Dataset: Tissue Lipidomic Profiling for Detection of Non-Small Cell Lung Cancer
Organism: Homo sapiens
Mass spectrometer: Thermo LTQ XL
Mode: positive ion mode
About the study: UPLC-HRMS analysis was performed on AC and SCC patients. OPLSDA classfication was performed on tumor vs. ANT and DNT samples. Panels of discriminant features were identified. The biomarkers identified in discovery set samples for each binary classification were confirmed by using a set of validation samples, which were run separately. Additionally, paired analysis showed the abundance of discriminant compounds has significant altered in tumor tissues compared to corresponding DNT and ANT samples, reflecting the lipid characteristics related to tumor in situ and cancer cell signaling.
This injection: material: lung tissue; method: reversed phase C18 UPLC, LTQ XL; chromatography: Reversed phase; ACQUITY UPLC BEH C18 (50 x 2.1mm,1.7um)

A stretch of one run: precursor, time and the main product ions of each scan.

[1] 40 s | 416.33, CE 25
**large, >10%** 379.7396 / 373.4231 / 367.2509 / 355.6915 / 315.0160 / 296.1240 / 283.7578 / 199.0859 / 197.2153 / 141.9556 / 120.8695 / 120.0887 / 119.0853 / 107.8569

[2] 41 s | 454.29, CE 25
**large, >10%** 436.3423 / 359.1248 / 283.7584 / 280.0685 / 256.0765 / 199.0815 / 197.2158 / 187.2254 / 160.1178 / 123.8319 / 115.9809

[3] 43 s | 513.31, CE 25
**large, >10%** 509.4185 / 447.4909 / 379.9653 / 283.7579 / 263.9498 / 254.7912 / 235.7845 / 205.8502 / 199.0814 / 197.2141 / 192.2021 / 165.9504 / 157.0193 / 145.0365

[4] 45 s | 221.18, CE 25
**small, <10%** 202.8630 / 140.9712 / 130.1651 / 98.9187 / 90.9142 / 83.0130 / 61.9010 / 56.0647
**large, >10%** 204.1390 / 199.0788 / 197.2119 / 193.1227 / 165.0549 / 136.8634

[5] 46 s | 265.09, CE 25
**large, >10%** 251.0746 / 241.9804 / 237.9433 / 199.0791 / 197.2151 / 187.0552 / 181.8017 / 169.9126 / 159.9834 / 132.1003 / 118.1000 / 118.0244 / 109.0026 / 98.1335

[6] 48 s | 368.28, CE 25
**large, >10%** 350.3157 / 336.1225 / 283.7577 / 250.7271 / 225.1500 / 207.1753 / 199.0830 / 197.2161 / 189.1644 / 187.8600 / 153.9911 / 152.8110 / 113.8696 / 102.1339

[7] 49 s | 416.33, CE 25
**large, >10%** 379.9377 / 375.6680 / 373.7830 / 356.2442 / 354.3370 / 293.1308 / 283.7573 / 256.2637 / 250.9592 / 199.0859 / 199.0759 / 197.2145 / 193.1134 / 120.1300

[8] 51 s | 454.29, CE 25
**large, >10%** 428.9307 / 403.7833 / 384.6977 / 314.2309 / 285.7540 / 283.7588 / 280.1938 / 256.2639 / 242.0258 / 222.9055 / 208.1023 / 199.0784 / 197.2155 / 151.1825

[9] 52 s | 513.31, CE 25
**large, >10%** 496.3919 / 466.9367 / 453.2371 / 394.0624 / 383.9114 / 374.8961 / 364.9956 / 283.7574 / 256.2643 / 199.0758 / 197.2139 / 183.9449 / 143.0206 / 135.0361

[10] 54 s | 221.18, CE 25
**small, <10%** 168.9606 / 119.8543 / 86.0031 / 63.9390 / 50.0810
**large, >10%** 204.9133 / 204.1379 / 199.0799 / 197.9859 / 197.2174 / 193.1212 / 179.1070 / 175.9854 / 165.0549

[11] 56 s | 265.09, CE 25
**large, >10%** 239.7256 / 199.0864 / 197.2167 / 157.1441 / 133.1161 / 121.9164 / 108.8710 / 100.9313 / 99.0552 / 80.9711 / 78.9003 / 74.0744

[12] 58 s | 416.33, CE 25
**small, <10%** 357.2648 / 339.2531 / 283.7574 / 237.2226 / 219.2114 / 205.8296 / 199.0844 / 197.2199 / 165.9699 / 145.0498
**large, >10%** 256.2644
